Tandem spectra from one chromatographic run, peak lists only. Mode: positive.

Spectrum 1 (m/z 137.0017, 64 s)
106.9996 100; 97.9944 71; 116.0056 30; 101.0044 10; 91.0001 10; 98.9912 9; 117.0032 8; 100.0028 6; 106.9789 6; 110.0090 6; 105.9808 6; 115.9857 6; 120.9920 6; 107.9960 5; 109.0103 5; 90.9821 5; 99.0089 5; 129.0104 5; 119.9173 4; 116.9135 4; 123.9832 4; 97.9259 4

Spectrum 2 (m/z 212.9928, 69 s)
137.0004 100; 146.0077 54; 176.0076 27; 97.9955 26; 116.0076 23; 106.9992 21; 90.9850 10; 147.0056 10; 98.9932 8; 106.0750 8; 136.0181 7; 154.1072 7; 138.0029 6; 125.9834 6; 137.9796 6; 145.8791 6; 192.9832 6; 144.9886 6; 105.0730 5; 170.0759 5; 124.9001 5; 194.0435 5

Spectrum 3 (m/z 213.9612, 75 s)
137.0000 100; 146.0063 75; 106.9985 55; 176.0108 32; 97.9934 32; 137.9995 23; 116.0042 16; 98.9922 13; 138.9991 12; 109.1012 11; 137.8835 7; 107.9960 7; 186.1003 7; 177.0029 6; 120.9940 6; 155.1093 6; 137.0768 5; 154.9655 5; 102.9498 5; 99.9888 5; 198.9702 5; 204.9378 5

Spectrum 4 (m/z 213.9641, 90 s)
137.0008 100; 146.0064 68; 97.9940 59; 107.0012 37; 176.0066 25; 147.0023 24; 116.0065 24; 137.9989 13; 98.9942 9; 90.9299 9; 137.0738 9; 168.0649 9; 99.9880 8; 89.9797 8; 177.0053 8; 105.9192 8; 177.9991 7; 118.0069 7; 152.0657 6; 156.1073 6; 66.9591 6; 120.9919 6

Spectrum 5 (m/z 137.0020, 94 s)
97.9944 100; 106.9998 50; 116.0049 26; 110.0074 7; 109.0098 6; 100.0069 6; 118.0144 5; 122.0032 5; 90.0070 5; 91.9805 4; 105.9849 4; 107.9981 4; 89.9762 4; 108.9932 4; 100.9984 4; 117.0083 4; 93.0449 4; 115.0060 3; 97.0612 3; 98.9890 3; 102.0431 3; 125.0048 3

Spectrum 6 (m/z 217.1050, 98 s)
137.0008 100; 146.0061 51; 97.9936 42; 176.0082 27; 106.9987 25; 116.0035 24; 137.9994 22; 147.0044 16; 217.1030 16; 177.0065 14; 98.9922 12; 108.9744 12; 140.0073 8; 148.0043 8; 90.9868 8; 144.9405 8; 175.0113 8; 141.0613 8; 108.9931 7; 209.0697 7; 215.1245 7; 144.8351 7

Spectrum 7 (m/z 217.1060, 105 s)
137.0008 100; 97.9936 34; 106.9995 27; 116.0056 25; 140.0067 16; 146.0057 15; 148.0039 15; 177.0054 14; 138.0003 9; 138.9983 9; 207.9117 9; 133.9670 9; 147.0015 9; 108.9973 9; 121.8648 9; 107.9960 8; 143.1277 8; 170.9932 8; 134.9629 8; 102.9317 8; 178.9750 8; 98.9933 8

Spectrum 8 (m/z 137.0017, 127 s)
97.9941 100; 106.9991 80; 116.0052 27; 100.0068 11; 120.0001 7; 107.9920 6; 105.9828 6; 115.0025 5; 130.0126 5; 117.0038 5; 119.0080 5; 134.9779 5; 113.0170 5; 114.9847 5; 134.9386 5; 68.0334 5; 135.1259 5; 90.0033 5; 102.9499 5; 116.9888 5; 118.9624 5; 128.0222 5

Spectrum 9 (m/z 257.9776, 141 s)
178.9458 100; 134.9558 50; 196.9548 21; 179.9625 19; 183.1010 15; 180.9815 11; 165.1596 10; 212.9738 9; 183.0448 9; 217.1260 7; 207.1692 7; 218.1008 7; 119.1231 6; 197.9778 6; 168.1528 6; 218.0567 6; 98.0954 6; 144.0436 6; 210.0841 6; 103.0812 6; 256.2639 6; 109.1034 6

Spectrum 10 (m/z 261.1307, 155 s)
261.1303 100; 183.0987 17; 183.0407 13; 183.0634 11; 162.9740 10; 214.0744 9; 181.0820 8; 259.0667 7; 232.0776 5; 185.0747 5; 215.0662 5; 153.0416 5; 220.0478 5; 133.1000 5; 184.0400 5; 229.0631 5; 237.7896 5; 158.9573 4; 180.9053 4; 121.1036 4; 144.9646 4; 183.9806 4

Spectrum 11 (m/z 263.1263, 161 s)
183.0973 100; 263.1245 75; 261.1291 74; 219.1016 19; 186.9506 15; 139.1120 14; 185.9352 12; 205.0434 12; 261.0793 11; 235.0920 9; 214.0419 9; 121.0993 8; 166.9780 8; 242.0324 8; 220.1512 8; 245.0877 8; 250.0479 8; 187.0301 7; 210.0726 7; 261.2099 7; 184.0277 7; 231.1021 7

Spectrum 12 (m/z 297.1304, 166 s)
219.1002 100; 297.1286 17; 220.1008 14; 135.0799 13; 163.1094 9; 295.1561 8; 237.1080 7; 101.0023 7; 211.0658 6; 228.0928 6; 253.1160 6; 140.9870 6; 216.0683 6; 238.0688 6; 219.1451 5; 255.1116 5; 162.9163 5; 184.0702 5; 279.1593 5; 177.0233 5; 231.1279 5; 134.9859 5

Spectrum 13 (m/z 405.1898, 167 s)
405.1894 100; 291.1172 33; 289.1039 32; 281.0920 21; 387.1779 13; 209.1146 12; 197.1220 11; 371.1765 10; 273.0789 9; 385.1526 8; 403.1717 8; 211.0909 8; 329.1324 8; 390.1869 8; 287.1310 8; 355.0878 8; 233.0670 7; 403.2162 7; 119.0101 7; 62.9559 7; 189.0906 7; 341.0692 7

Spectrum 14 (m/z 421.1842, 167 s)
421.1827 100; 197.1200 32; 305.0998 28; 237.0774 19; 405.1968 19; 265.1089 18; 401.1603 18; 401.2076 18; 373.1604 18; 419.2151 17; 225.0757 16; 418.2199 16; 267.0837 15; 357.1626 15; 171.0426 14; 419.1178 14; 263.0738 14; 404.1887 14; 419.1704 14; 403.1732 14; 293.1727 13; 334.0850 13

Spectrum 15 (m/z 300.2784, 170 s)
300.2765 100; 140.1435 27; 219.0952 25; 162.9754 24; 263.7312 19; 298.2199 18; 220.0969 18; 225.1145 17; 265.1391 17; 116.0799 16; 133.0878 16; 253.0913 15; 137.0599 13; 115.0790 12; 159.0554 12; 170.1562 12; 227.1154 12; 288.9077 12; 124.0784 12; 224.8654 11; 172.0775 11; 281.1461 11

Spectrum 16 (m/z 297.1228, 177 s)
297.1212 100; 279.1084 36; 135.1166 21; 253.1922 21; 157.1012 18; 295.1472 17; 221.1145 17; 263.1683 17; 161.0957 16; 219.1259 16; 202.9937 15; 295.0768 15; 159.1182 14; 219.9533 14; 149.1009 14; 115.0776 13; 127.0781 13; 249.0826 13; 279.1579 13; 119.0883 12; 199.0727 12; 135.0796 12

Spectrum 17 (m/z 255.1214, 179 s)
255.1195 100; 175.0536 6; 205.0900 4; 127.0355 4; 253.1030 4; 178.9479 4; 253.1411 4; 151.0767 3; 134.9560 3; 177.0920 3; 221.1149 3; 235.1301 3; 156.0425 3; 143.0861 3; 203.9359 2; 225.0950 2; 153.9883 2; 162.0536 2; 167.1115 2; 165.1235 2; 110.9759 2; 134.1073 2

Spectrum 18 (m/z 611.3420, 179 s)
611.3376 100; 609.3284 31; 245.1157 15; 295.1523 11; 377.1958 11; 195.1019 10; 263.1216 8; 273.1422 8; 161.0564 8; 282.1779 8; 231.0975 7; 345.1687 7; 379.2041 7; 592.1505 7; 592.2112 7; 327.1554 7; 359.1838 6; 479.2507 6; 193.0829 6; 277.1410 6; 281.0978 6; 457.2469 6

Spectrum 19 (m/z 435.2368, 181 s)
435.2331 100; 319.1483 25; 433.1591 20; 273.1094 18; 309.0854 16; 355.1297 15; 433.2311 12; 403.2083 10; 317.1668 9; 267.0780 9; 405.1804 9; 281.0915 9; 282.0909 8; 253.0917 8; 383.1200 8; 161.0962 8; 263.1195 7; 417.2655 7; 384.1203 7; 247.0921 7; 271.0995 7; 229.1603 7

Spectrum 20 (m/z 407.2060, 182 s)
407.2043 100; 275.1256 33; 405.1870 17; 177.0890 12; 375.1760 11; 161.0936 9; 193.0854 9; 217.1175 8; 131.0826 8; 303.1557 8; 405.2292 8; 137.0611 7; 277.1395 7; 147.0873 7; 329.1716 7; 221.1179 6; 192.0864 6; 240.0662 6; 133.0989 6; 149.0912 5; 176.0831 5; 373.2054 5

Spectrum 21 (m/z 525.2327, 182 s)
525.2305 100; 293.0995 39; 345.1304 39; 477.2111 36; 491.2298 23; 393.1471 21; 161.0573 16; 445.1789 13; 294.1022 13; 255.1172 11; 283.1537 10; 478.2096 10; 375.1420 10; 523.2630 10; 281.1273 9; 241.1051 9; 395.1576 9; 233.0771 9; 349.1242 9; 310.1115 8; 394.1492 8; 443.2089 8

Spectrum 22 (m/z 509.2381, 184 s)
507.2181 100; 509.2373 71; 476.1998 19; 475.1931 17; 261.1130 16; 375.1346 16; 461.2156 14; 397.1612 14; 378.1547 12; 389.1596 12; 377.1537 12; 431.1564 12; 289.1104 11; 131.0846 10; 391.1263 9; 189.0844 9; 251.0845 9; 243.1269 8; 427.1620 8; 265.1045 8; 462.2168 8; 261.1497 8

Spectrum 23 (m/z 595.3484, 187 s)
595.3442 100; 593.3275 22; 263.1607 17; 561.3384 11; 261.1087 11; 463.2686 8; 193.0840 7; 161.0595 6; 293.1355 6; 393.1852 6; 264.1657 5; 562.3369 5; 461.2391 4; 259.1302 4; 261.1470 4; 345.2043 4; 419.1725 4; 462.7449 4; 291.1925 4; 289.1454 3; 429.2631 3; 163.0723 3

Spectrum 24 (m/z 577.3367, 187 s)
577.3344 100; 575.3209 25; 461.2469 15; 367.1279 13; 263.1583 13; 361.1973 12; 301.1401 9; 313.0478 8; 391.2252 8; 177.0894 8; 281.1326 8; 445.2494 8; 257.1138 8; 560.2291 8; 245.1143 8; 448.0039 8; 261.1075 7; 261.1526 7; 272.1208 7; 427.2448 7; 293.1671 7; 277.1469 7

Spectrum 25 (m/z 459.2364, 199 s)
459.2365 100; 401.2242 24; 457.2188 18; 125.0959 15; 241.1044 15; 215.0955 12; 331.1160 12; 439.3145 12; 163.1108 12; 261.1456 11; 297.3101 11; 265.1100 10; 320.1342 10; 399.2444 10; 439.2686 10; 281.1763 9; 316.1406 9; 257.1135 9; 314.1479 9; 316.3919 9; 169.0987 9; 247.0984 9

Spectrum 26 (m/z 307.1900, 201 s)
307.1865 100; 305.1707 41; 291.1964 30; 105.0689 24; 273.1812 18; 271.1643 16; 171.1035 16; 305.2102 14; 133.0638 14; 135.1166 13; 292.2029 13; 263.1982 13; 263.1678 12; 109.1012 12; 141.0708 11; 157.1016 11; 121.0620 11; 165.0905 10; 231.1280 10; 289.1799 10; 305.0919 10; 161.1329 9

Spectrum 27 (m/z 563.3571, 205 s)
563.3542 100; 229.1193 44; 561.3376 21; 431.2771 18; 429.2647 13; 413.2635 12; 560.3203 10; 203.0997 9; 161.0534 9; 531.3171 8; 483.3358 8; 230.1228 8; 399.2458 7; 427.2452 7; 261.1089 6; 414.2629 6; 255.1379 6; 293.1348 6; 348.2039 6; 147.1161 6; 446.2570 6; 292.1475 6

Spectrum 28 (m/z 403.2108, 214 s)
403.2094 100; 371.1828 73; 385.1929 29; 372.1830 25; 251.0904 16; 401.2278 16; 386.2088 9; 385.2688 8; 234.0879 8; 235.0876 8; 401.1873 8; 345.1682 7; 373.1943 6; 324.1902 6; 374.1944 6; 323.1846 6; 198.0898 6; 387.1736 6; 187.1253 5; 222.0955 5; 246.0919 5; 173.0999 5

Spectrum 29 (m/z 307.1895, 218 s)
307.1891 100; 305.1668 44; 230.9608 19; 145.1025 12; 133.1012 12; 199.1486 12; 271.1759 12; 187.1489 11; 105.0709 11; 137.0979 11; 149.1265 11; 133.0675 10; 159.0865 10; 107.0550 10; 128.0604 9; 227.1723 9; 236.1199 9; 225.0714 8; 257.1496 8; 150.9462 8; 193.0909 8; 147.0821 8

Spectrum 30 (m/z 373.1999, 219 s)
297.1816 100; 373.1974 68; 295.1622 32; 284.1426 17; 298.1836 17; 292.1472 14; 325.1381 14; 293.2095 12; 159.0847 12; 129.0758 12; 371.1814 12; 295.2256 11; 244.1023 11; 359.2092 11; 355.1830 11; 275.2109 11; 166.0558 10; 175.0797 9; 267.1595 9; 371.2169 9; 285.1704 9; 299.1539 9

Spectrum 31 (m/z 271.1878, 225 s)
271.1897 100; 269.1839 12; 133.1000 10; 179.0417 9; 134.9756 8; 170.1070 8; 203.0846 8; 229.0090 8; 111.1208 7; 185.1352 7; 94.0671 7; 134.0938 7; 190.0746 7; 167.0398 7; 191.1434 7; 214.1072 7; 224.1826 7; 266.0701 7; 123.0078 7; 135.0833 7; 145.0996 7; 169.1013 7

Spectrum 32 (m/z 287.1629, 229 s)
287.1609 100; 173.1338 8; 271.1680 8; 285.1265 7; 157.1043 7; 145.1027 6; 267.1761 6; 225.1264 6; 191.7876 5; 216.0713 5; 107.0940 5; 267.1032 5; 140.0143 5; 148.0141 5; 215.0998 5; 187.0463 5; 131.0391 5; 134.9774 5; 155.0349 5; 207.1260 5; 209.0697 5; 244.0573 5

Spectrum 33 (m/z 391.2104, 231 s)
391.2071 100; 191.0674 59; 245.1144 39; 247.1314 34; 303.1159 19; 389.1873 18; 262.1155 18; 157.1011 16; 248.1336 16; 149.0255 15; 166.0611 14; 193.0825 14; 313.2114 13; 335.1803 13; 155.0839 12; 189.0523 11; 192.0725 11; 287.1721 11; 145.1012 11; 315.1916 11; 357.1987 11; 256.1671 11

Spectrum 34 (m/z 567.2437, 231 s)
567.2403 100; 287.1595 23; 331.1885 14; 261.1175 10; 219.7526 9; 199.1135 9; 299.1694 9; 255.1308 9; 141.0684 9; 109.1012 9; 281.0994 9; 413.2166 9; 450.2989 9; 382.2161 8; 133.0609 8; 173.1182 8; 325.6593 8; 207.1147 8; 349.2180 8; 405.7179 8; 165.0981 8; 194.0988 8

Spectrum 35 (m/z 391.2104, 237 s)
391.2083 100; 191.0664 35; 303.1183 35; 151.0359 34; 287.1681 15; 389.2325 14; 147.0786 13; 245.1140 13; 223.0605 12; 277.2126 10; 183.0289 10; 359.2118 10; 135.0781 9; 352.1889 9; 363.0961 9; 357.2067 9; 195.1419 9; 313.1766 9; 210.1042 9; 190.0992 8; 321.1462 8; 107.0515 8

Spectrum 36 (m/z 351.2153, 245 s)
351.2142 100; 349.1944 49; 103.0765 41; 221.1128 33; 175.1321 29; 151.0727 26; 153.0932 19; 177.0868 18; 241.1216 17; 305.1735 17; 121.0641 17; 290.1453 16; 317.2093 16; 173.0945 15; 287.1647 14; 207.0982 14; 307.1565 13; 275.1390 13; 263.0462 12; 137.0946 12; 117.0683 12; 188.1066 12

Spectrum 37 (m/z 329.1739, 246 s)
329.1722 100; 327.2245 5; 286.1742 5; 327.1982 4; 311.1562 4; 161.1302 4; 265.1787 4; 313.2151 3; 199.1441 3; 247.1660 3; 251.1257 3; 268.0699 3; 121.0662 3; 277.2166 3; 256.1405 3; 171.1005 3; 217.1197 3; 245.1153 3; 291.1897 3; 283.1994 3; 295.1697 3; 327.0864 3

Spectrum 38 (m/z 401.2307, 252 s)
401.2291 100; 399.2137 59; 333.2040 14; 217.0843 7; 383.2261 5; 321.2000 5; 179.0656 5; 207.1327 5; 271.1617 5; 229.1173 5; 341.1740 5; 322.1170 4; 335.2082 4; 399.2981 4; 398.2234 4; 187.0670 4; 272.1395 4; 384.2203 4; 259.1200 3; 290.9817 3; 388.1180 3; 171.0817 3

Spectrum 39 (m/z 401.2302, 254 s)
401.2293 100; 399.2099 45; 333.2068 18; 258.1148 11; 217.0788 11; 174.1487 10; 150.0306 10; 300.0822 9; 324.1095 9; 193.1682 9; 295.0971 9; 182.1386 9; 247.1651 9; 171.0816 9; 370.6513 9; 229.0750 8; 316.1809 8; 356.1718 8; 375.1594 8; 207.1203 8; 247.2108 8; 248.1003 8

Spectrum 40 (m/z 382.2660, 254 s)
382.2631 100; 307.1867 26; 255.0657 13; 159.0823 12; 379.2375 12; 178.0947 10; 195.0973 8; 247.1291 8; 203.0787 8; 171.1024 7; 354.2085 7; 177.0339 7; 93.0717 7; 109.0991 7; 303.1758 7; 326.0867 7; 336.1945 7; 280.1424 6; 312.1542 6; 135.0101 6; 225.0205 6; 235.1208 6

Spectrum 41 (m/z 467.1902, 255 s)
467.1869 100; 465.2831 20; 381.1527 11; 300.1891 10; 195.0603 9; 209.0774 8; 295.1111 8; 173.1836 7; 377.1956 7; 281.1007 7; 321.1699 7; 221.1532 7; 367.1420 7; 300.1650 6; 307.1037 6; 399.7387 6; 119.0839 6; 163.0459 6; 339.1532 6; 252.0596 6; 453.3108 6; 163.0764 6

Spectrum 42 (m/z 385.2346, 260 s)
307.1867 100; 219.0984 56; 385.2320 39; 289.1772 20; 383.2259 19; 191.1078 16; 290.1853 14; 201.1251 9; 323.1524 9; 220.1024 9; 305.1404 9; 308.2566 9; 308.1932 8; 327.1805 7; 135.0807 7; 173.0958 7; 236.1050 7; 306.6757 7; 304.1679 6; 293.1484 6; 287.0937 6; 253.1511 6

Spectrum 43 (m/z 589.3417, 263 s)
307.1865 100; 219.0986 70; 290.1828 19; 289.1766 17; 308.1876 14; 220.1025 7; 305.1355 6; 241.0766 5; 308.1234 5; 306.1484 5; 322.1731 4; 192.1063 4; 323.1526 4; 589.3395 4; 295.1859 4; 454.1287 4; 236.1048 3; 291.1921 3; 321.1156 3; 321.2405 3; 191.1321 3; 136.0922 3

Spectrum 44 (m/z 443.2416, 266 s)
443.2385 100; 441.3365 14; 133.1028 12; 311.2055 11; 207.1346 10; 426.3244 10; 441.2083 9; 159.1231 9; 171.0995 9; 203.1439 8; 396.2408 8; 262.0080 8; 226.1744 8; 357.2339 8; 379.2141 8; 149.1372 8; 158.1080 7; 169.0649 7; 173.1312 7; 400.2057 7; 441.2419 7; 170.1146 7

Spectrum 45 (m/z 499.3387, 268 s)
499.3389 100; 497.3204 48; 482.3356 17; 467.3098 12; 468.3166 10; 160.9966 10; 432.9719 9; 173.1392 9; 481.3286 9; 412.3070 8; 455.3241 8; 177.0897 8; 451.2964 8; 497.2191 8; 317.1428 7; 225.1288 7; 229.1204 7; 257.1089 7; 332.0984 7; 426.2110 7; 479.3040 7; 187.1091 7

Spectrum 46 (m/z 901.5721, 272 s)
315.1638 100; 333.1730 81; 617.3714 64; 599.3635 58; 305.1390 41; 323.1519 29; 334.1751 27; 618.3687 22; 351.1840 20; 600.3618 20; 401.2315 19; 506.2560 19; 507.2579 15; 349.1736 15; 459.2439 14; 571.3297 13; 449.2173 13; 477.2567 13; 607.3556 12; 329.1760 11; 201.0474 10; 316.1629 10

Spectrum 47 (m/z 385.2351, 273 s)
385.2355 100; 179.0661 83; 335.0919 77; 307.1881 70; 383.0932 67; 341.0837 56; 383.2747 46; 308.1923 33; 293.0767 31; 336.0922 26; 151.0376 23; 383.2150 22; 342.0796 22; 180.0733 21; 307.0950 20; 289.0851 17; 308.1062 16; 305.1381 15; 365.0753 14; 337.0954 14; 291.0994 14; 317.0815 14

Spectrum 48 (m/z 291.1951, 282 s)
291.1912 100; 289.1774 10; 140.1056 7; 143.0824 7; 151.1091 6; 276.0965 6; 275.1985 5; 133.0603 5; 206.0876 5; 252.1259 4; 267.1422 4; 133.0975 4; 129.0765 4; 109.0679 4; 243.1113 4; 164.0563 4; 225.1817 4; 248.1410 4; 187.1519 4; 206.1247 4; 95.0870 4; 161.1349 4

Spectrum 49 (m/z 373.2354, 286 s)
293.2082 100; 373.2317 98; 371.2167 82; 335.2197 78; 177.1293 63; 293.1750 63; 123.9232 61; 95.0843 59; 103.0852 58; 150.1086 58; 251.1221 56; 302.7394 55; 189.0605 54; 315.1591 54; 139.8631 53; 165.0623 52; 191.0965 51; 261.1112 51; 217.9859 50; 228.1452 50; 233.9261 50; 235.0293 50

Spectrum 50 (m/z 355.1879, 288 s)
289.1768 100; 221.1207 90; 335.2185 85; 131.0483 78; 353.1654 73; 291.1975 66; 353.2306 64; 277.1337 59; 273.1842 55; 271.1662 54; 121.0291 52; 174.9350 52; 193.1019 52; 193.1237 51; 279.1939 50; 114.8545 50; 277.0962 50; 294.1339 50; 249.1516 49; 195.0760 48; 261.1840 48; 149.1011 47

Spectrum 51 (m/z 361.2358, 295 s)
361.2327 100; 359.2191 56; 105.0688 13; 323.1225 10; 183.1085 9; 159.1171 8; 297.1849 8; 193.0952 8; 297.1382 8; 139.0674 7; 317.2072 7; 143.0778 7; 333.2021 7; 341.1536 6; 158.1129 6; 198.0842 6; 84.8903 5; 163.0763 5; 269.1964 5; 125.0591 5; 181.0964 5; 214.0981 5

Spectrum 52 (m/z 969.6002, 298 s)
331.1579 100; 349.1678 83; 291.1252 26; 332.1604 22; 251.0925 16; 641.3700 16; 367.1801 16; 211.0632 15; 269.1045 14; 223.0640 12; 503.2676 12; 355.1820 10; 229.0750 10; 659.3811 9; 543.2968 9; 368.1821 9; 350.1717 9; 333.1619 8; 515.2692 8; 309.1331 7; 241.0719 7; 423.2038 7

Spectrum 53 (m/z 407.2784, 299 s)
407.2754 100; 333.2071 10; 405.2619 6; 207.0977 4; 331.1527 4; 391.2084 3; 133.0654 3; 269.1074 3; 349.1644 2; 195.1149 2; 309.2414 2; 259.1615 2; 309.2060 2; 275.1976 2; 404.2553 2; 209.0899 2; 254.2795 2; 287.1242 2; 153.0572 2; 229.0780 2; 243.1347 2; 362.2356 2

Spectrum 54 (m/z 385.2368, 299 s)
385.2330 100; 309.2041 91; 207.0996 48; 383.2157 36; 310.2039 19; 275.2000 17; 319.2143 11; 349.2330 10; 203.1922 9; 211.0668 9; 47.0193 8; 308.9836 8; 308.1585 8; 323.2144 8; 268.2037 7; 369.2372 7; 159.1181 7; 180.0950 7; 269.1172 7; 309.1376 7; 253.1762 7; 291.1917 7

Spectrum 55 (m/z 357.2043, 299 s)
270.1574 100; 357.2062 64; 229.1177 38; 355.1870 20; 271.1609 18; 159.0780 15; 337.1733 15; 229.0811 14; 257.1182 14; 149.0597 13; 324.2350 13; 179.0628 12; 287.1648 12; 269.1518 12; 339.1563 11; 273.1776 11; 195.1411 10; 269.1019 10; 254.2065 9; 301.6703 9; 355.2274 9; 261.2258 9

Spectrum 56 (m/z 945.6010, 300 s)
331.1574 100; 349.1677 92; 211.0641 36; 251.0973 24; 229.0712 22; 223.0614 22; 269.1077 22; 543.2928 19; 350.1700 18; 383.1677 18; 367.1786 18; 503.2745 17; 635.3843 17; 423.1985 17; 623.3656 16; 395.1713 16; 225.0756 15; 291.1273 15; 307.1552 15; 368.1797 15; 309.1346 14; 325.1650 14

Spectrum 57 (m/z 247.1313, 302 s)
247.1293 100; 117.0705 12; 145.0245 12; 245.0944 12; 195.0323 9; 228.1423 9; 209.0813 9; 173.1332 8; 163.0587 8; 148.0311 7; 245.1512 7; 114.0475 7; 203.0277 7; 215.0487 7; 131.0278 7; 181.0491 7; 184.0966 7; 203.0816 7; 237.1118 7; 98.9725 6; 151.0660 6; 166.9926 6

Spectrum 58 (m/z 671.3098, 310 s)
359.2179 100; 671.3045 62; 336.2490 46; 360.2228 27; 593.2777 19; 361.2247 9; 337.2519 8; 653.2926 7; 335.2169 5; 337.1762 5; 357.1693 5; 595.2769 5; 621.2679 4; 318.2366 4; 234.1437 4; 594.2752 4; 537.2515 4; 583.2850 4; 334.2051 3; 339.1559 3; 640.2800 3; 220.1317 3

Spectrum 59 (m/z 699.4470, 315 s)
363.2136 100; 364.2163 19; 361.2346 12; 359.2189 10; 318.2402 5; 407.2791 5; 360.2232 3; 362.2393 3; 365.2183 3; 403.2397 2

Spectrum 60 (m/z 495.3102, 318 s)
495.3076 100; 477.2994 68; 479.3116 57; 465.2910 49; 134.1075 40; 421.2997 36; 493.2476 32; 480.3116 31; 493.2904 30; 417.7480 27; 239.0803 26; 424.7223 26; 443.9695 25; 363.2136 25; 179.0650 24; 310.2339 24; 136.0946 23; 193.1019 23; 189.0988 22; 362.2205 22; 133.0609 22; 184.1398 21

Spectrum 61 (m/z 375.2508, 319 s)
375.2488 100; 373.1976 22; 335.1849 14; 358.2239 12; 318.1773 11; 303.2322 11; 198.0924 10; 373.2294 9; 317.1744 8; 240.0936 8; 234.0173 7; 224.2628 7; 351.2219 7; 133.0631 7; 170.1249 7; 193.0875 7; 203.0162 7; 279.1572 7; 155.0696 7; 220.1066 7; 119.0535 6; 150.1281 6

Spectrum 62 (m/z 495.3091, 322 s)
495.3078 100; 477.2962 19; 478.3027 19; 493.2903 16; 456.1252 9; 231.1373 8; 373.2158 8; 183.1023 8; 362.2247 8; 179.0471 7; 413.1928 7; 419.2528 7; 151.0784 7; 269.1273 7; 221.0825 7; 301.2215 7; 334.0345 7; 441.2357 7; 194.1073 7; 331.0874 7; 420.1567 7; 177.0183 7

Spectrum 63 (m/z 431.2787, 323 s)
431.2758 100; 429.2629 34; 350.1529 14; 320.1842 11; 361.2281 10; 123.1160 10; 161.1280 10; 109.0577 10; 135.1098 10; 159.1192 10; 304.1577 10; 363.2140 9; 413.2352 9; 413.2980 9; 337.1664 9; 391.2417 9; 189.0936 9; 286.0363 9; 161.0598 9; 165.0190 9; 333.2675 9; 387.2641 9

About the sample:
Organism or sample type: Cyanobacteria
Mass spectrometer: maXis
Preparation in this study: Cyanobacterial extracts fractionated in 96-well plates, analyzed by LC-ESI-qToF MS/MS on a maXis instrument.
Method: LC-ESI-qToF MS/MS, maXis
Dataset: Cyanobacteria
